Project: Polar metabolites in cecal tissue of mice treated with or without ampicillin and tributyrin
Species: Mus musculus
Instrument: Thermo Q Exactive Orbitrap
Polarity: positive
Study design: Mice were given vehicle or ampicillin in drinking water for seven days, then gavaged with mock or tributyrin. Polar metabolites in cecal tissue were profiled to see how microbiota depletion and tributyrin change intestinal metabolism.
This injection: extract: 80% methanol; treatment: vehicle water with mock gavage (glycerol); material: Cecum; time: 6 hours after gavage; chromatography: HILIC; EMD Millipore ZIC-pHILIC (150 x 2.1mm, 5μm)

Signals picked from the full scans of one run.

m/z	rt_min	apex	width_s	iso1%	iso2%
316.248	4.88	1.0e5	7	-	-
318.300	4.88	9.3e4	11	-	-
157.097	4.88	8.2e4	42	-	-
314.233	4.88	7.7e4	9	-	-
58.065	4.88	6.9e4	22	-	-
311.222	4.88	6.1e4	9	-	-
115.050	4.88	5.6e4	11	-	-
262.165	4.88	5.6e4	7	-	-
246.134	4.88	5.4e4	14	-	-
241.144	4.88	4.9e4	9	-	-
232.118	4.88	4.8e4	102	-	-
762.528	4.89	5.2e5	11	37	-
440.314	4.89	4.8e5	7	22	-
552.330	4.89	4.6e5	11	-	-
638.402	4.89	4.2e5	9	45	-
841.577	4.89	3.9e5	14	-	-
652.418	4.89	3.0e5	11	-	-
786.529	4.89	2.0e5	11	-	-
624.388	4.89	1.4e5	9	-	-
468.368	4.89	1.4e5	5	-	-
811.530	4.89	1.1e5	9	-	-
835.533	4.89	1.0e5	13	-	-
588.365	4.89	9.2e4	7	-	-
580.434	4.89	8.8e4	9	-	-
815.691	4.89	8.0e4	35	-	-
727.546	4.89	7.6e4	57	-	-
636.387	4.89	7.5e4	9	-	-
602.523	4.89	6.5e4	9	-	-
125.071	4.91	2.9e5	18	-	-
192.069	4.91	2.4e5	11	-	-
170.092	4.91	1.7e5	13	-	-
127.087	4.91	1.6e5	11	-	-
186.076	4.91	1.0e5	11	-	-
196.076	4.91	7.7e4	9	-	-
284.295	4.91	7.1e4	13	-	-
182.050	4.91	5.3e4	7	-	-
259.129	4.91	4.9e4	9	-	-
605.550	4.92	4.0e5	55	42	-
610.372	4.92	2.8e5	11	35	-
568.365	4.92	2.2e5	9	-	-
718.537	4.92	1.7e5	74	45	-
735.572	4.92	1.6e5	44	-	-
603.293	4.92	1.5e5	7	-	-
742.537	4.92	1.4e5	74	-	-
563.265	4.92	1.2e5	18	-	-
844.606	4.92	1.0e5	13	42	-
651.534	4.92	1.0e5	11	-	-
834.528	4.92	9.5e4	13	-	-
654.377	4.92	9.1e4	7	47	-
773.624	4.92	8.8e4	68	-	-
785.652	4.92	6.4e4	48	-	-
574.315	4.92	6.1e4	9	-	-
865.577	4.92	4.8e4	11	-	-
554.345	4.92	4.6e4	9	-	-
652.381	4.92	4.5e4	9	-	-
204.087	4.94	6.1e5	11	7	-
228.269	4.94	4.9e5	50	14	-
216.160	4.94	3.4e5	13	-	-
198.149	4.94	3.3e5	13	15	-
284.331	4.94	2.8e5	13	21	-
204.123	4.94	2.6e5	16	13	-
187.097	4.94	2.2e5	13	-	-
326.125	4.94	1.8e5	7	-	-
248.114	4.94	1.6e5	13	-	-
304.300	4.94	1.2e5	18	22	-
169.086	4.94	6.2e4	20	-	-
199.108	4.94	6.1e4	72	-	-
306.181	4.94	5.4e4	13	-	-
287.233	4.94	5.2e4	13	-	-
141.091	4.94	5.0e4	29	-	-
286.311	4.94	4.6e4	15	-	-
506.349	4.95	1.6e5	7	-	-
754.571	4.95	1.4e5	68	35	-
796.584	4.95	1.2e5	70	44	-
692.522	4.95	1.2e5	63	-	-
730.573	4.95	1.1e5	72	-	-
716.522	4.95	1.1e5	42	35	-
775.603	4.95	1.1e5	67	-	-
690.506	4.95	1.1e5	35	-	-
534.381	4.95	1.0e5	7	-	-
729.590	4.95	8.3e4	22	-	-
817.575	4.95	7.1e4	13	-	-
475.326	4.95	6.7e4	87	-	-
562.427	4.95	5.4e4	7	-	-
675.543	4.95	4.8e4	13	-	-
756.588	4.95	4.8e4	17	-	-
608.465	4.95	4.6e4	20	-	-
842.662	4.95	4.6e4	39	-	-
127.050	4.97	1.9e5	11	-	-
126.055	4.97	1.8e5	15	-	-
235.119	4.97	1.4e5	15	-	-
339.130	4.97	7.8e4	13	-	-
188.092	4.97	7.4e4	20	-	-
123.080	4.97	4.7e4	29	-	-
837.617	4.98	1.1e5	78	-	-
818.589	4.98	8.7e4	9	-	-
722.511	4.98	8.6e4	72	-	-
731.543	4.98	7.7e4	54	-	-
855.576	4.98	4.8e4	13	-	-
109.032	5.00	3.6e5	13	-	-
835.603	5.01	1.9e5	74	-	-
832.583	5.01	1.2e5	76	56	-
700.527	5.01	7.2e4	67	43	-
743.541	5.01	6.1e4	78	-	-
716.558	5.01	5.5e4	35	-	-
478.321	5.01	5.5e4	11	-	-
72.975	5.03	6.6e4	9	-	-
168.102	5.03	6.4e4	18	-	-
764.522	5.04	9.6e4	76	-	-
779.577	5.04	5.0e4	67	-	-
176.092	5.06	6.8e5	26	7	-
116.070	5.10	7.4e5	20	5	-
106.086	5.10	4.5e5	17	5	-
158.081	5.10	2.2e5	28	-	-
288.217	5.10	8.7e4	20	-	-
98.060	5.10	4.9e4	175	-	-
115.086	5.10	4.7e4	37	-	-
780.589	5.10	1.1e5	79	-	-
770.566	5.10	1.0e5	80	-	-
453.167	5.10	5.1e4	35	-	-
731.576	5.13	5.2e4	37	-	-
140.082	5.16	8.3e4	142	-	-
776.557	5.16	1.4e5	74	47	-
774.541	5.16	9.5e4	76	-	-
663.454	5.16	6.5e4	122	-	-
830.568	5.16	5.6e4	74	61	-
754.537	5.16	5.0e4	55	-	-
211.133	5.19	4.7e4	81	-	-
655.335	5.19	1.2e5	76	-	-
741.526	5.19	5.2e4	61	-	-
162.055	5.22	1.0e5	19	-	-
198.087	5.22	4.8e4	19	-	-
636.556	5.26	8.7e4	76	-	-
520.509	5.26	5.9e4	91	38	-
775.545	5.26	5.2e4	52	-	-
765.525	5.26	4.7e4	54	-	-
662.571	5.32	5.6e4	67	44	-
168.077	5.34	4.6e4	65	-	-
242.113	5.34	4.5e4	33	-	-
531.274	5.35	6.1e4	78	-	-
72.975	5.41	6.1e4	24	-	-
143.082	5.44	1.7e5	287	-	-
346.259	5.44	1.4e5	13	20	-
329.232	5.44	1.2e5	13	23	-
311.222	5.44	6.0e4	15	-	-
103.050	5.44	5.7e4	30	-	-
120.056	5.47	7.0e4	19	-	-
227.128	5.47	6.1e4	22	-	-
729.561	5.50	7.8e4	81	-	-
793.594	5.50	4.6e4	68	-	-
245.138	5.56	2.7e5	19	-	-
280.176	5.56	1.7e5	19	9	-
263.149	5.56	8.4e4	19	-	-
151.062	5.56	4.8e4	20	-	-
338.342	5.59	1.8e5	135	-	-
298.201	5.59	5.5e4	24	-	-
450.270	5.60	9.8e4	17	23	-
720.551	5.60	5.0e4	74	-	-
601.335	5.63	2.6e5	28	-	-
621.305	5.63	1.6e5	39	35	-
792.591	5.63	5.6e4	76	-	-
235.118	5.65	8.2e4	20	-	-
603.293	5.66	1.7e5	26	38	-
638.335	5.66	7.5e4	63	-	-
623.318	5.66	5.8e4	28	38	-
217.107	5.68	6.4e4	26	-	-
313.176	5.68	5.5e4	140	-	-
252.144	5.68	5.0e4	19	-	-
583.324	5.69	3.4e5	28	33	7
581.309	5.69	1.7e5	20	34	-
570.282	5.69	4.7e4	28	-	-
274.201	5.71	1.1e5	22	-	-
599.319	5.72	1.3e5	22	38	-
602.338	5.72	9.3e4	28	-	-
546.282	5.72	4.5e4	28	35	-
579.293	5.75	1.8e5	18	38	-
597.303	5.75	1.4e5	20	36	-
524.298	5.78	3.0e5	24	-	-
166.086	5.81	7.6e4	102	-	-
217.155	5.81	7.0e4	24	-	-
555.293	5.81	2.3e5	18	30	9
573.303	5.81	1.7e5	18	31	-
326.233	5.84	5.8e4	18	-	-
525.302	5.84	1.0e5	24	-	-
465.317	5.84	9.9e4	18	-	-
362.254	5.87	6.8e5	17	19	-
184.133	5.87	1.5e5	15	-	-
185.092	5.87	1.1e5	30	-	-
140.071	5.87	9.2e4	30	-	-
72.976	5.87	7.0e4	28	-	-
344.243	5.87	6.3e4	35	-	-
264.127	5.87	5.2e4	18	-	-
480.278	5.87	7.3e5	20	31	3
522.282	5.87	6.7e4	22	-	-
532.359	5.87	5.3e4	17	-	-
196.076	5.90	3.8e5	17	-	-
202.144	5.90	1.5e5	30	12	-
230.102	5.90	1.0e5	30	-	-
206.085	5.90	4.6e4	18	-	-
498.288	5.90	5.0e5	18	29	4
